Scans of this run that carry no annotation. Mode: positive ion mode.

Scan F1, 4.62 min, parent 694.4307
133.0818  100%, 691.8987  84%, 691.3968  81%, 365.1367  64%, 692.3914  57%, 291.2324  50%, 247.2063  44%, 407.2082  42%, 210.1219  40%, 254.1451  35%
451.2290  34%, 166.0886  32%, 232.1319  32%, 177.1105  31%, 381.1079  31%, 89.0557  30%, 677.3071  30%, 349.2350  28%, 273.2229  27%, 163.0729  27%
631.8571  26%, 298.1725  25%, 353.1755  25%, 147.0808  23%, 691.4932  23%, 199.1351  23%, 631.3516  23%, 311.2014  22%, 366.1407  22%, 352.7514  21%
221.1376  21%, 415.0823  21%, 188.0923  20%, 691.4521  20%, 265.1592  20%, 333.2236  20%

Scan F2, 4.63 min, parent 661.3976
661.3954  100%, 365.1357  12%, 658.9181  11%, 659.4179  8%, 177.1102  5%, 89.0561  4%, 133.0835  3%, 366.1411  3%, 221.1385  3%, 291.2333  2%
657.9131  2%, 247.2052  2%, 658.4164  2%, 650.3940  2%, 243.1490  2%, 144.0757  1%, 199.1240  1%, 265.1611  1%, 650.9000  1%, 155.1003  1%
175.0941  1%, 292.2427  1%, 178.1172  1%, 209.1151  1%, 121.0611  1%, 165.0855  1%, 587.8388  1%, 375.2021  1%, 124.0798  1%, 659.7181  1%
111.0717  1%, 166.0859  1%, 191.1059  1%, 659.6271  1%, 134.0869  1%, 659.0101  1%

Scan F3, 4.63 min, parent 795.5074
795.5067  100%, 793.4719  4%, 793.9718  2%, 227.2001  2%, 791.5531  1%, 639.3817  1%, 228.2043  1%, 639.8862  1%, 792.5568  1%

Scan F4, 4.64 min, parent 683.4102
683.4061  100%, 365.1353  22%, 366.1398  19%, 680.9283  14%, 681.4279  11%, 227.2005  10%, 337.1035  9%, 338.1099  7%, 133.0849  6%, 221.1386  5%
367.1418  5%, 177.1089  4%, 680.3885  3%, 89.0567  3%, 680.4481  2%, 672.4282  2%, 243.1524  2%, 679.9222  2%, 155.0977  2%, 681.9073  2%
673.4261  2%, 188.0983  2%, 339.1193  2%, 247.2063  2%, 291.2324  2%, 219.1234  1%, 102.0653  1%, 254.1465  1%, 407.2117  1%, 679.4175  1%
127.1411  1%, 353.2100  1%, 261.2241  1%, 619.8964  1%, 199.1240  1%, 335.2582  1%

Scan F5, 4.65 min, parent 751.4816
751.4811  100%, 749.4450  3%, 749.9479  2%, 748.5357  1%, 227.2008  1%

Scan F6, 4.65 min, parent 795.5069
795.5071  100%, 793.4711  2%, 227.2009  1%, 793.9741  1%, 228.2012  1%, 791.5552  1%, 639.3737  1%, 595.3316  1%

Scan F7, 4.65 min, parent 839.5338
839.5311  100%, 835.5825  2%, 228.2018  2%, 837.4803  2%, 838.0004  2%, 227.1987  1%, 683.4016  1%, 837.5682  1%, 133.0839  1%, 836.4885  1%
439.1818  1%, 283.2615  1%, 837.3894  1%, 365.1429  1%, 837.0819  1%, 496.2570  1%, 495.4109  1%, 684.9198  1%, 836.5848  1%, 221.1386  1%
535.3107  1%, 653.4125  1%, 662.9175  1%, 708.4717  1%, 423.2018  1%, 595.3740  1%, 495.2811  1%, 501.1946  1%, 585.9887  1%, 684.4067  1%
353.1864  1%, 437.2815  1%, 137.0896  1%, 145.0751  1%, 199.1149  1%, 219.1577  1%

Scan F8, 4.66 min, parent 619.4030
619.4028  100%, 617.3698  4%, 617.8713  2%, 540.0063  1%

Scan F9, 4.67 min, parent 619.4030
619.4032  100%, 617.3676  2%, 617.8728  1%, 540.0067  1%

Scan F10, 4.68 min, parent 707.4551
707.4551  100%, 365.1363  15%, 705.4240  4%, 366.1371  3%, 705.9239  2%, 227.1992  1%, 704.5060  1%, 363.2442  1%

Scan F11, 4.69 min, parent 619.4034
619.4031  100%, 540.0034  3%, 617.3725  2%, 617.8727  1%, 393.9693  1%, 558.0186  1%, 617.4212  1%, 475.9918  1%, 477.9864  1%

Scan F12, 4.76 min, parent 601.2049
601.2043  100%, 381.0936  8%, 233.0774  4%, 479.1670  3%, 382.0975  2%, 89.0566  1%, 133.0849  1%, 598.3781  1%, 155.0970  1%, 583.4398  1%
480.1669  1%, 599.4554  1%, 227.2055  1%, 599.3463  1%, 234.0822  1%, 518.3748  1%, 261.1126  1%, 599.2158  1%, 539.4155  1%, 365.1312  1%
597.3929  1%

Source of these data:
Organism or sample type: Homo sapiens
Acquired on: maXis
Clinical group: healthy
Material: skin
Dataset: DrugMetabolism
Keywords: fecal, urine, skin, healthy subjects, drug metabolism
